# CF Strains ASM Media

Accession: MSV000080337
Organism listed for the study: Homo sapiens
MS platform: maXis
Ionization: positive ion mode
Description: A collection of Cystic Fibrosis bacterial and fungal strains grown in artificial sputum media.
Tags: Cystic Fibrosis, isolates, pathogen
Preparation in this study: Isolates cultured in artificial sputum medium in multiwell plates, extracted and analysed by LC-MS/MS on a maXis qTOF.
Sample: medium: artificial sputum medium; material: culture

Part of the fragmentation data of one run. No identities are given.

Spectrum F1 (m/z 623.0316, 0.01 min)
Very strong, over 70%: 540.0042, 623.0326
Strong, 30 to 70%: 477.9876, 558.0147
Medium, 10 to 30%: 331.9607, 353.9559, 393.9715, 413.9724, 455.9861, 475.9909

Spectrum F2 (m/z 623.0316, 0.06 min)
Very strong, over 70%: 540.0082, 623.0339
Strong, 30 to 70%: 558.0154
Medium, 10 to 30%: 331.9474, 415.9761, 435.9794, 455.9843, 475.9929, 477.9860, 538.0142

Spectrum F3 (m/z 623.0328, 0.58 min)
Very strong, over 70%: 540.0028, 623.0320
Strong, 30 to 70%: 477.9866
Medium, 10 to 30%: 329.9516, 334.9326, 393.9698, 455.9821, 478.9876, 541.0070, 558.0131

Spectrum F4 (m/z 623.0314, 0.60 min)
Very strong, over 70%: 623.0344
Strong, 30 to 70%: 540.0060, 558.0180
Medium, 10 to 30%: 311.9463, 329.9564, 331.9561, 351.9565, 415.9710, 455.9948, 477.9937

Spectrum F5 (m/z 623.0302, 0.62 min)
Very strong, over 70%: 540.0078, 623.0303
Strong, 30 to 70%: 477.9890, 558.0145
Medium, 10 to 30%: 227.9302, 351.9564, 353.9531, 393.9720, 394.9735, 455.9826

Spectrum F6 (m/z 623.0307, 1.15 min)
Very strong, over 70%: 540.0035, 623.0297
Strong, 30 to 70%: 393.9680, 477.9875, 558.0183
Medium, 10 to 30%: 289.9427, 351.9602, 413.9796, 415.9750, 475.9906

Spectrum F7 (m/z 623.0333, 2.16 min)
Very strong, over 70%: 540.0021, 623.0316
Strong, 30 to 70%: 477.9884, 558.0191
Medium, 10 to 30%: 125.9900, 268.9267, 333.9542, 475.9908, 559.0223, 560.0201

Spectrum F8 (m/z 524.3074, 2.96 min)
Very strong, over 70%: 217.1183, 314.1711
Strong, 30 to 70%: 126.0529, 211.1447
Medium, 10 to 30%: 98.0601, 171.0634, 181.0959, 183.1485, 218.1193, 356.2336

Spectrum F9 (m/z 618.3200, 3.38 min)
Very strong, over 70%: 201.1250, 227.1017, 393.9746, 540.0072, 558.0178, 602.0298
Strong, 30 to 70%: 342.1587, 410.6601, 455.9914, 475.9952

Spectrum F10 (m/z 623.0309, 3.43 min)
Very strong, over 70%: 540.0081, 623.0294
Strong, 30 to 70%: 475.9923
Medium, 10 to 30%: 287.9505, 349.9695, 413.9745, 415.9730, 455.9937, 477.9936, 558.0125

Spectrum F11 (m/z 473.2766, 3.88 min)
Very strong, over 70%: 229.1535
Medium, 10 to 30%: 102.0889, 103.0835, 133.0299, 183.1520, 195.1459, 199.1258, 230.1564, 245.1336, 271.1551

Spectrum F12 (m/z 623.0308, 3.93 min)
Very strong, over 70%: 540.0067, 623.0277
Strong, 30 to 70%: 455.9885, 477.9886
Medium, 10 to 30%: 351.9517, 415.9744, 475.9852, 541.0048, 557.8823, 558.0236

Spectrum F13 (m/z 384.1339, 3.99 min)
Very strong, over 70%: 223.0862
Strong, 30 to 70%: 211.0856
Medium, 10 to 30%: 160.1037, 197.9773, 219.1012, 224.0853, 249.0613, 295.1839, 342.0606, 384.1352

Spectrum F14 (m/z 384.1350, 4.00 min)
Very strong, over 70%: 223.0854
Strong, 30 to 70%: 211.0872
Medium, 10 to 30%: 183.0926, 184.0372, 195.0820, 212.0909, 224.0922, 225.0882, 366.1189, 367.1301

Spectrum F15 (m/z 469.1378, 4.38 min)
Very strong, over 70%: 246.0631
Medium, 10 to 30%: 120.0903, 129.1042, 132.0046, 160.0685, 247.0550, 258.9152, 264.0789, 279.9681, 305.1365

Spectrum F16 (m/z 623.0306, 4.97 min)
Very strong, over 70%: 623.0323
Strong, 30 to 70%: 415.9704, 455.9939, 457.9939, 477.9885, 540.0026
Medium, 10 to 30%: 288.9767, 397.8981, 478.9966, 558.0062

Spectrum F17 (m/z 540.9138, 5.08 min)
Very strong, over 70%: 352.9474, 354.9444, 379.0320, 381.0319
Strong, 30 to 70%: 210.0690, 353.9420, 380.0337, 382.0337, 540.9142
Medium, 10 to 30%: 538.9117

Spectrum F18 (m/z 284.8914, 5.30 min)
Very strong, over 70%: 270.1840
Medium, 10 to 30%: 159.0680, 172.0752
Weak, up to 10%: 92.0548, 95.0851, 134.0590, 158.0596, 160.0704, 161.0862, 186.0918

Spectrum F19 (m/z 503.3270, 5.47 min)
Very strong, over 70%: 244.1689, 260.1635
Medium, 10 to 30%: 245.1711
Weak, up to 10%: 98.9717, 144.1027, 151.0057, 241.1195, 261.1651, 262.1736, 350.1593

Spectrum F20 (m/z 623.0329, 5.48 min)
Very strong, over 70%: 540.0028, 623.0304
Strong, 30 to 70%: 455.9877, 477.9874, 558.0227
Medium, 10 to 30%: 160.9651, 268.9826, 415.9666, 486.6688, 559.0071

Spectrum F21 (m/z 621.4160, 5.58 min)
Very strong, over 70%: 540.0054, 621.4169
Strong, 30 to 70%: 558.0153
Medium, 10 to 30%: 227.9900, 247.9297, 260.1684, 413.9767, 415.9597, 477.9944, 541.0031

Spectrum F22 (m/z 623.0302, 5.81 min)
Very strong, over 70%: 623.0311
Strong, 30 to 70%: 455.9837, 477.9906, 540.0062
Medium, 10 to 30%: 145.0515, 248.9199, 282.2796, 331.9544, 558.0060, 559.0125

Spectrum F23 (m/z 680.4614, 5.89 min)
Very strong, over 70%: 680.4647
Strong, 30 to 70%: 641.0237
Medium, 10 to 30%: 162.0463, 250.8337, 362.2054, 388.2626, 466.8128, 492.5275, 551.9216, 677.0071

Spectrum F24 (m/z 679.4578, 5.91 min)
Very strong, over 70%: 679.4639
Medium, 10 to 30%: 112.0519, 149.0287, 161.0937, 195.1623, 381.2945, 400.0783, 482.8477, 622.0262, 670.3253

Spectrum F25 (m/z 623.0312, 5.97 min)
Very strong, over 70%: 540.0051, 623.0319
Strong, 30 to 70%: 477.9853, 558.0109
Medium, 10 to 30%: 158.9658, 274.9348, 393.9633, 413.9777, 415.9806, 476.0014

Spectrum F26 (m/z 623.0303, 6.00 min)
Very strong, over 70%: 623.0277
Strong, 30 to 70%: 540.0023, 558.0126
Medium, 10 to 30%: 285.9566, 339.2531, 415.9714, 455.9954, 475.9908, 477.9823, 532.5860

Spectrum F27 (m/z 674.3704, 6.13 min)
Very strong, over 70%: 260.1641
Strong, 30 to 70%: 437.1978
Medium, 10 to 30%: 161.8262, 163.9802, 176.0648, 258.2771, 261.1704, 262.1861, 386.1894, 460.5206

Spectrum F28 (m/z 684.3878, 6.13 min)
Very strong, over 70%: 270.1842
Strong, 30 to 70%: 268.1687, 271.1845, 438.1915
Medium, 10 to 30%: 267.0931, 269.1736, 274.0299, 437.1884, 626.9691, 680.5339

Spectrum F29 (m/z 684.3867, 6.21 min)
Very strong, over 70%: 270.1851, 272.2002
Strong, 30 to 70%: 271.1874
Medium, 10 to 30%: 161.0785, 270.2428, 273.2061, 276.1465, 437.1894, 438.1946
Weak, up to 10%: 335.1471

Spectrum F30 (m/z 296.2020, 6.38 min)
Very strong, over 70%: 159.0688
Strong, 30 to 70%: 154.0649, 172.0737, 184.0748, 196.0768, 197.0848, 296.1993
Medium, 10 to 30%: 160.0721, 186.0937, 210.0943

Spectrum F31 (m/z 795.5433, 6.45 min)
Very strong, over 70%: 795.5397
Medium, 10 to 30%: 108.9945, 151.0130, 190.2395, 196.8766, 249.1771, 339.2571, 646.4095, 687.4061, 779.8885

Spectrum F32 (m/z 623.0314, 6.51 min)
Very strong, over 70%: 540.0074, 623.0286
Strong, 30 to 70%: 322.2691, 456.0011
Medium, 10 to 30%: 204.9657, 290.9195, 351.9626, 392.0313, 393.9696, 558.0150

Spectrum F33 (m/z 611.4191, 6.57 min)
Very strong, over 70%: 298.2161, 314.2132
Strong, 30 to 70%: 299.2214, 315.2150
Medium, 10 to 30%: 296.1977, 298.1406, 300.2234
Weak, up to 10%: 146.0950, 196.0716, 298.2804

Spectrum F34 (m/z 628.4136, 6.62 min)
Very strong, over 70%: 314.2096
Strong, 30 to 70%: 315.2162
Medium, 10 to 30%: 159.0690, 172.0758
Weak, up to 10%: 270.8931, 296.0040, 298.2209, 313.3652, 316.2071, 557.0657

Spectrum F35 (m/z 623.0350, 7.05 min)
Very strong, over 70%: 623.0303
Strong, 30 to 70%: 283.0197, 443.2507, 477.9870, 540.0075, 558.0211
Medium, 10 to 30%: 265.0051, 393.9708, 415.9758, 427.1199

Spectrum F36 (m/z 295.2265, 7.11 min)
Very strong, over 70%: 184.0756
Medium, 10 to 30%: 159.0698, 168.0790, 172.0781, 185.0826, 186.0915
Weak, up to 10%: 66.0237, 147.1201, 173.0818, 198.0893

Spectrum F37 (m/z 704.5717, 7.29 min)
Very strong, over 70%: 184.0748
Medium, 10 to 30%: 185.0772, 316.2148, 337.0932, 342.3030, 413.9415, 537.2947, 563.4958, 564.5078, 644.0164

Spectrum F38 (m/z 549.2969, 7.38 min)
Very strong, over 70%: 379.1683
Strong, 30 to 70%: 380.1712
Medium, 10 to 30%: 83.0713, 104.9939, 146.9777, 215.1027, 288.1323, 353.3276, 360.3344, 397.1843

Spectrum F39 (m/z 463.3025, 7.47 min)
Very strong, over 70%: 463.3021
Medium, 10 to 30%: 164.9313, 173.0915, 215.0852, 225.0700, 259.1082, 263.9430, 268.2232, 328.0522, 337.1590

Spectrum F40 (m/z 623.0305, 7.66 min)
Very strong, over 70%: 321.2430, 323.2549, 540.0032, 623.0343
Strong, 30 to 70%: 324.2603, 393.9695, 475.9941, 477.9868, 523.3622
Medium, 10 to 30%: 619.4449

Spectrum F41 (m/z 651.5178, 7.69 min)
Very strong, over 70%: 323.2556
Strong, 30 to 70%: 321.2396, 351.2497
Medium, 10 to 30%: 167.1775, 322.2442, 324.2563, 350.3005, 352.2575
Weak, up to 10%: 310.1290, 325.2517

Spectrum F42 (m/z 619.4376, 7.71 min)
Very strong, over 70%: 321.2421, 540.0063, 619.4366
Strong, 30 to 70%: 243.1704, 322.2391, 331.9530, 393.9721, 477.9888, 558.0217
Medium, 10 to 30%: 455.9858

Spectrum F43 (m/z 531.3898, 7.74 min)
Very strong, over 70%: 531.3885
Medium, 10 to 30%: 135.1152, 164.9345, 243.0434, 379.1591, 387.1747, 454.8266, 529.3215
Weak, up to 10%: 307.2620, 390.1727

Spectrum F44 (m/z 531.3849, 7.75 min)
Very strong, over 70%: 531.3864
Medium, 10 to 30%: 97.0999, 118.0665, 120.0772, 175.1717, 403.2535, 413.2746, 473.2815
Weak, up to 10%: 318.2224, 326.2761

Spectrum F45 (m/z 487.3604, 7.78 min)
Very strong, over 70%: 487.3600
Medium, 10 to 30%: 179.1751, 307.0355, 310.3009, 357.2214, 371.1620
Weak, up to 10%: 238.0121, 257.0519, 282.2783, 304.1963

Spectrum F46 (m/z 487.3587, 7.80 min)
Very strong, over 70%: 487.3604
Medium, 10 to 30%: 143.0855, 184.0720, 209.0701, 236.1632, 347.2527, 373.2314, 375.1784, 482.3061
Weak, up to 10%: 469.2466

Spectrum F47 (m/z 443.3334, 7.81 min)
Very strong, over 70%: 443.3332
Medium, 10 to 30%: 95.0909, 114.0534, 147.0502, 168.0989, 283.2675, 300.2840, 340.3249, 341.3253, 440.4053

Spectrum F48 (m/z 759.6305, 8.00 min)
Very strong, over 70%: 184.0727
Medium, 10 to 30%: 104.1212, 129.1107, 176.0473, 247.0476, 337.2715, 341.3543, 401.2656, 409.1260, 715.5021

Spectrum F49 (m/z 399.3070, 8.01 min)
Very strong, over 70%: 399.3059
Medium, 10 to 30%: 114.0915, 117.0748, 125.0015, 175.0663, 184.0721, 193.9809, 264.2788, 296.2856, 397.2875

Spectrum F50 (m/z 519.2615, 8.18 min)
Very strong, over 70%: 519.2628
Medium, 10 to 30%: 80.9508, 85.0433, 230.2467, 251.0611, 292.2639, 363.1626, 440.1049, 517.3745
Weak, up to 10%: 387.0880

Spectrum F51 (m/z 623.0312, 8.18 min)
Very strong, over 70%: 540.0071
Strong, 30 to 70%: 393.9619, 415.9654, 475.9923, 558.0131, 623.0336
Medium, 10 to 30%: 125.9926, 243.9410, 264.2661, 477.9839

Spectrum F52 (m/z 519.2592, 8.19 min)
Very strong, over 70%: 519.2593
Medium, 10 to 30%: 251.0446, 307.1015, 363.1802
Weak, up to 10%: 134.0497, 260.1589, 331.1994, 364.1658, 403.1776, 457.3138

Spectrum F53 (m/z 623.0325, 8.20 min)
Very strong, over 70%: 393.9693, 540.0045, 623.0314
Strong, 30 to 70%: 264.2686, 282.2802, 351.9578, 455.9864, 477.9928, 519.2484, 558.0092

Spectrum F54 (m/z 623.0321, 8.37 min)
Very strong, over 70%: 540.0182, 623.0343
Strong, 30 to 70%: 264.2675, 265.2691, 415.9747, 477.9947, 558.0169
Medium, 10 to 30%: 117.0363, 455.9828, 457.9888

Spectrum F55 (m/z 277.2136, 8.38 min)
Very strong, over 70%: 175.0621
Medium, 10 to 30%: 84.0819, 91.0563, 135.0459, 146.0591, 147.0657, 176.0639, 188.0683, 202.0860, 203.0808

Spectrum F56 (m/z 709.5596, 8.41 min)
Very strong, over 70%: 353.2666, 379.2821
Strong, 30 to 70%: 354.2697
Medium, 10 to 30%: 380.2838, 381.2914
Weak, up to 10%: 78.9901, 185.0784, 355.2789, 378.3326, 379.3677

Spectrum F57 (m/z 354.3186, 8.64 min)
Very strong, over 70%: 82.0670, 97.0724, 105.0727, 124.9928, 159.0679, 160.0708, 172.0757, 184.0718, 186.0757, 264.2693

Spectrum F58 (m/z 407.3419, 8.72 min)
Very strong, over 70%: 184.0723, 407.3415
Strong, 30 to 70%: 264.2676
Medium, 10 to 30%: 143.0688, 191.1178, 193.1955, 223.0555, 249.1394, 405.1876, 405.2974

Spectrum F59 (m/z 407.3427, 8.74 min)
Very strong, over 70%: 407.3427
Strong, 30 to 70%: 184.0717, 264.2636
Medium, 10 to 30%: 56.9669, 125.0018, 182.0823, 199.8783, 362.3456, 393.3636, 405.3202

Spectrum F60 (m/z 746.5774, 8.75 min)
Very strong, over 70%: 184.0733
Medium, 10 to 30%: 115.0748, 339.2891, 603.5253, 605.5491
Weak, up to 10%: 51.0638, 180.9062, 185.0844, 199.1819, 419.2815

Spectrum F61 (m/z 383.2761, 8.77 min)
Very strong, over 70%: 159.0697, 172.0762
Strong, 30 to 70%: 109.1005, 186.0893, 196.7821
Medium, 10 to 30%: 123.1110, 140.1194, 173.0910, 256.1636, 282.3152

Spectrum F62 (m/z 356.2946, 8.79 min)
Very strong, over 70%: 356.2929
Medium, 10 to 30%: 145.1043, 159.0701, 172.0766, 228.1434
Weak, up to 10%: 98.9836, 113.0790, 184.0748, 199.0977, 312.2052

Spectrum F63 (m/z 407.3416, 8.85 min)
Very strong, over 70%: 407.3398
Medium, 10 to 30%: 135.9829, 156.1342, 184.0734, 250.1809, 264.2651, 265.2688, 405.3997
Weak, up to 10%: 168.9530, 405.3252

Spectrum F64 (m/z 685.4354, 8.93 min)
Very strong, over 70%: 685.4350
Medium, 10 to 30%: 205.1140, 280.2679, 301.2179, 302.2317, 353.2757, 496.2755, 665.4592
Weak, up to 10%: 138.0492, 553.3278

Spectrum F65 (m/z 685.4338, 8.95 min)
Very strong, over 70%: 685.4345
Medium, 10 to 30%: 100.0902, 275.1399, 301.2355, 311.3134, 353.2745, 547.4661, 547.5083, 553.3324, 683.5276

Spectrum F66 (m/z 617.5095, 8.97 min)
Very strong, over 70%: 540.0099, 615.5767, 617.5143
Strong, 30 to 70%: 146.0925, 212.0907, 263.1751, 290.0356, 458.5390, 558.0284, 614.4519

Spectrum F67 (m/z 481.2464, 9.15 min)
Very strong, over 70%: 481.2438
Medium, 10 to 30%: 138.9451, 170.1151, 275.0757, 298.1794, 301.1318, 327.1561, 352.2040, 406.3647, 425.1843

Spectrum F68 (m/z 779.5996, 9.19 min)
Very strong, over 70%: 421.2906
Strong, 30 to 70%: 422.2942
Medium, 10 to 30%: 184.0746, 381.2965
Weak, up to 10%: 95.0830, 181.1653, 288.1595, 382.2981, 598.5580, 604.5402

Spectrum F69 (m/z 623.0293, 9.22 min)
Very strong, over 70%: 264.2671
Strong, 30 to 70%: 477.9879, 540.0056, 541.0104, 623.0319
Medium, 10 to 30%: 282.2822, 381.2998, 415.9688, 455.9884, 540.0665

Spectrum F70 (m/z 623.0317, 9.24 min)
Very strong, over 70%: 264.2675
Strong, 30 to 70%: 477.9871, 540.0044, 623.0334
Medium, 10 to 30%: 252.2690, 265.2728, 353.9442, 438.4099, 558.0276, 621.4075

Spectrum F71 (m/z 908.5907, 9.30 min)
Very strong, over 70%: 162.0777, 576.5040
Strong, 30 to 70%: 575.5043, 578.5214, 908.5927
Medium, 10 to 30%: 137.1329, 189.1692, 265.2723, 577.5196, 651.5198

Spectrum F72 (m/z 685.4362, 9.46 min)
Very strong, over 70%: 685.4343
Weak, up to 10%: 135.1220, 137.1328, 167.1414, 253.1053, 283.1503, 389.7835, 551.4834, 641.6171, 650.8292

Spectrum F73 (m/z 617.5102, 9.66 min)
Very strong, over 70%: 615.5805
Strong, 30 to 70%: 329.2415, 335.2179, 540.0025, 615.4673
Medium, 10 to 30%: 165.1635, 182.8927, 205.1965, 306.1060, 413.2584

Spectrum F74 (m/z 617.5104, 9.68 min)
Very strong, over 70%: 371.9782, 540.0077, 615.5840
Strong, 30 to 70%: 87.0443, 227.1986, 232.1603, 264.2823, 477.9881, 573.9175, 617.5165

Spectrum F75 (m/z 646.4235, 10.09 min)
Very strong, over 70%: 264.2672
Strong, 30 to 70%: 262.2512, 282.2777, 632.6394
Medium, 10 to 30%: 117.0899, 157.1234, 252.2642, 630.6186, 644.5970, 646.4209

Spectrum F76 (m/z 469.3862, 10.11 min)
Very strong, over 70%: 469.3851
Medium, 10 to 30%: 160.0760, 186.0596, 204.0477, 204.1045, 237.2550, 271.2497, 341.2410, 354.3078, 453.1743

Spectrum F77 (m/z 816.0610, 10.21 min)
Very strong, over 70%: 184.0729
Strong, 30 to 70%: 175.1304, 186.1233, 616.6074, 634.6168, 796.6620
Medium, 10 to 30%: 215.1461, 273.1817, 797.6747, 816.0595

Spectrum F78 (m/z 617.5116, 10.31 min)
Very strong, over 70%: 264.2655, 540.0135, 615.5641
Strong, 30 to 70%: 117.1116, 233.1761, 262.1250, 331.2647, 477.9815, 491.2931, 554.5212

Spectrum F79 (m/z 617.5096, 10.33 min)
Very strong, over 70%: 540.0065, 617.5028
Strong, 30 to 70%: 81.0690, 122.1029, 200.1173, 266.9295, 303.1504, 329.9421, 573.3632, 615.5809

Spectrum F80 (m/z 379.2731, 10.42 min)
Very strong, over 70%: 379.2700
Medium, 10 to 30%: 49.9295, 54.9299, 108.0564, 206.0809, 211.0862, 252.2587, 264.2662, 322.2242, 361.2734

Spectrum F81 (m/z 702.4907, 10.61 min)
Very strong, over 70%: 184.0735
Medium, 10 to 30%: 563.5026, 605.5460
Weak, up to 10%: 99.0786, 111.8500, 175.0956, 191.1043, 195.1513, 206.1374, 564.5025

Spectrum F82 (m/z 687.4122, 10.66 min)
Very strong, over 70%: 687.4125
Strong, 30 to 70%: 549.4872
Medium, 10 to 30%: 123.1198, 215.1849, 237.2246, 311.2576, 345.2408, 550.4931, 675.4101, 685.4257

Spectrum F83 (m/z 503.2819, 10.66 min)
Very strong, over 70%: 503.2843
Strong, 30 to 70%: 457.2787
Medium, 10 to 30%: 124.0502, 242.2167, 248.1524, 268.3017, 281.1673, 319.3051, 405.3282, 458.2866

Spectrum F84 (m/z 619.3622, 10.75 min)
Very strong, over 70%: 619.3638
Strong, 30 to 70%: 264.2706, 362.3021, 540.0029, 616.5966, 617.5123
Medium, 10 to 30%: 282.2748, 342.2400, 413.9753, 475.9868

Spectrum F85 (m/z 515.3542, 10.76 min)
Very strong, over 70%: 515.3500
Medium, 10 to 30%: 99.0427, 215.0881, 252.9027, 256.2647, 283.2558, 300.2802, 303.8248, 469.3045, 513.4103

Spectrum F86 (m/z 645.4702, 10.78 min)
Very strong, over 70%: 264.2673
Strong, 30 to 70%: 265.2713, 282.2816, 643.5353, 645.4698
Medium, 10 to 30%: 252.2684, 263.1496, 295.0987, 372.2545, 623.4307

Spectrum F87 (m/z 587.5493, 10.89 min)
Very strong, over 70%: 587.5507
Medium, 10 to 30%: 124.1126, 158.0732, 175.1486, 263.9052, 311.3024, 312.3008, 313.2887, 497.2782, 554.3788

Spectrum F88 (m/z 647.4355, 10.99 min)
Very strong, over 70%: 264.2682
Strong, 30 to 70%: 282.2762
Medium, 10 to 30%: 252.2743, 262.2516, 265.2723, 283.2807, 456.6633, 628.5952, 645.5756, 647.4441

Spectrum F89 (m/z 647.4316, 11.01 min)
Very strong, over 70%: 264.2671
Medium, 10 to 30%: 252.2652, 265.2702, 282.2777, 283.2782, 589.4748, 590.4773, 647.4271
Weak, up to 10%: 95.0829, 593.3321

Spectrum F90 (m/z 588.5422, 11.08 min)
Very strong, over 70%: 224.2067, 279.2312, 461.9817, 586.5857
Strong, 30 to 70%: 184.8906, 418.9932, 529.3635, 586.1650, 586.3941, 586.4539

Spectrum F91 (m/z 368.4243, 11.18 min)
Very strong, over 70%: 368.4243
Medium, 10 to 30%: 133.1030, 175.0638, 176.0277, 249.2554, 312.3228
Weak, up to 10%: 188.0632, 220.2175, 237.1049, 325.3293

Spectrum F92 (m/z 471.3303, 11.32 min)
Very strong, over 70%: 471.3287
Medium, 10 to 30%: 101.0771, 142.0011, 163.1465, 209.0531, 267.1179, 281.0707, 318.1695, 383.1058, 465.2167

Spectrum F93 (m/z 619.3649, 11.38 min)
Very strong, over 70%: 619.3683
Strong, 30 to 70%: 262.2513, 263.2532, 540.0047
Medium, 10 to 30%: 97.1020, 179.1832, 264.2673, 414.0433, 477.9885, 616.5152

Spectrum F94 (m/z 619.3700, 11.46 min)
Very strong, over 70%: 264.2665, 619.3657
Medium, 10 to 30%: 99.1182, 200.0696, 237.2463, 536.3148, 540.0081, 560.3745, 583.9095, 617.4628

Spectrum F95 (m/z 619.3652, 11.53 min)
Very strong, over 70%: 264.2670, 619.3658
Strong, 30 to 70%: 163.0547, 250.2510, 477.1029, 540.0030, 558.0158, 563.3696, 574.3929, 616.5644

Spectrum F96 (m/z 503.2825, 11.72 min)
Very strong, over 70%: 503.2829
Medium, 10 to 30%: 90.9766, 201.0660, 252.8780, 271.1714, 334.9836, 338.9208, 357.2815, 399.2321, 464.2182

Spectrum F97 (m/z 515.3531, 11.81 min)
Very strong, over 70%: 515.3543
Medium, 10 to 30%: 83.0877, 248.9826, 256.2675, 276.2819, 283.2675, 319.3758, 336.8064, 426.7957, 512.5145

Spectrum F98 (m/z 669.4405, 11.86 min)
Very strong, over 70%: 669.4339
Medium, 10 to 30%: 203.1373, 283.2575, 311.2819, 312.2928, 547.1122, 557.4315, 589.5179, 627.0109, 666.6299

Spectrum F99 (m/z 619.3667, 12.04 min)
Very strong, over 70%: 619.3631
Medium, 10 to 30%: 80.9508, 175.1520, 224.1582, 262.2533, 264.2696, 265.2807, 455.9871, 558.0252, 561.2955

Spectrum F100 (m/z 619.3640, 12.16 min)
Very strong, over 70%: 619.3717
Medium, 10 to 30%: 218.9188, 264.2712, 448.9655, 449.0876, 503.2928, 604.6115, 616.4990, 617.4660, 617.5040
